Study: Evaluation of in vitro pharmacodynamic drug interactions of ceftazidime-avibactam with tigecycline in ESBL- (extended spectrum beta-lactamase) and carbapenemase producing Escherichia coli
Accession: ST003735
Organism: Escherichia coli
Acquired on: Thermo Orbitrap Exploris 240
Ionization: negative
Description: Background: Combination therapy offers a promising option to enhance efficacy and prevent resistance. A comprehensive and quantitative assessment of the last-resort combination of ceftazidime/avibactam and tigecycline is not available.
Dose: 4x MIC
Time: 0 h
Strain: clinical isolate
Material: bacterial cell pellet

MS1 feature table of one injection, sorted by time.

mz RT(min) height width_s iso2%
423.385 0.71 3.1e5 6 -
428.208 0.71 3.0e5 4 -
393.374 0.71 3.0e5 4 -
297.047 0.71 3.0e5 6 -
426.359 0.71 2.9e5 4 -
428.375 0.71 2.9e5 4 -
379.359 0.71 2.7e5 9 -
443.248 0.71 2.4e5 4 -
619.640 0.71 2.3e5 4 -
401.328 0.71 2.3e5 4 -
481.333 0.71 2.3e5 4 -
625.579 0.71 2.0e5 4 -
370.130 0.71 2.0e5 3 -
471.442 0.71 1.9e5 4 -
575.577 0.71 1.8e5 4 -
507.478 0.71 1.6e5 4 -
443.411 0.71 1.5e5 2 -
661.687 0.71 1.5e5 2 -
401.364 0.71 1.5e5 3 -
609.521 0.71 1.0e5 4 -
205.160 0.72 2.1e6 5 -
365.343 0.72 1.7e6 6 -
381.374 0.72 1.5e6 5 -
423.421 0.72 9.1e5 4 -
417.323 0.72 9.0e5 5 -
419.230 0.72 8.2e5 5 -
420.251 0.72 8.1e5 4 -
367.232 0.72 5.8e5 5 -
395.390 0.72 5.3e5 6 -
410.328 0.72 4.4e5 4 -
349.242 0.72 4.4e5 5 -
428.339 0.72 4.3e5 7 -
406.235 0.72 2.9e5 4 -
372.312 0.72 2.7e5 4 -
395.263 0.72 2.1e5 6 -
430.354 0.72 1.9e5 2 -
399.218 0.72 1.5e5 3 -
341.180 0.72 1.3e5 3 -
459.370 0.72 1.3e5 3 -
386.328 0.72 1.2e5 2 -
399.312 0.72 1.2e5 2 -
233.155 0.73 1.9e6 5 -
107.036 0.73 1.1e6 3 -
109.041 0.73 8.8e5 3 -
412.344 0.73 8.8e5 5 -
132.057 0.73 6.3e5 3 -
145.052 0.73 6.0e5 2 -
408.206 0.73 4.2e5 8 -
396.349 0.73 3.5e5 4 -
415.307 0.73 2.8e5 4 -
246.150 0.73 2.3e5 3 -
320.162 0.73 2.1e5 3 -
497.327 0.73 1.8e5 2 -
772.513 0.73 1.8e5 3 -
413.292 0.73 1.7e5 2 -
270.208 0.73 1.4e5 4 -
788.516 0.73 1.3e5 3 -
408.215 0.73 1.3e5 2 -
815.544 0.73 1.2e5 4 -
353.216 0.74 1.3e6 5 -
248.166 0.74 8.3e5 4 -
465.305 0.74 7.3e5 6 -
321.211 0.74 6.8e5 4 -
453.395 0.74 6.6e5 5 -
389.291 0.74 5.6e5 6 -
700.436 0.74 5.2e5 4 -
714.451 0.74 4.6e5 3 -
417.212 0.74 2.2e5 4 -
387.276 0.74 2.0e5 3 -
403.307 0.74 1.9e5 4 -
435.315 0.74 1.8e5 3 -
387.312 0.74 1.4e5 4 -
337.206 0.75 1.8e6 5 -
379.253 0.75 1.7e6 4 -
255.222 0.75 1.2e6 4 -
221.155 0.75 1.0e6 6 -
381.232 0.75 9.1e5 6 -
410.222 0.75 8.9e5 3 -
337.311 0.75 8.8e5 6 -
322.166 0.75 8.7e5 4 -
658.516 0.75 7.4e5 4 -
240.059 0.75 7.2e5 3 -
353.343 0.75 6.6e5 6 -
239.165 0.75 6.4e5 4 -
425.258 0.75 5.8e5 5 -
167.837 0.75 4.6e5 17 -
381.338 0.75 4.5e5 5 -
167.144 0.75 3.3e5 7 -
373.260 0.75 3.0e5 6 -
437.241 0.75 3.0e5 4 -
365.237 0.75 2.6e5 5 -
85.030 0.75 2.6e5 20 -
219.176 0.75 2.5e5 6 -
392.247 0.75 2.4e5 6 -
395.353 0.75 1.7e5 4 -
353.201 0.76 2.1e6 4 -
319.232 0.76 1.5e6 5 -
193.087 0.76 1.4e6 3 -
225.150 0.76 1.2e6 4 -
567.536 0.76 1.1e6 4 -
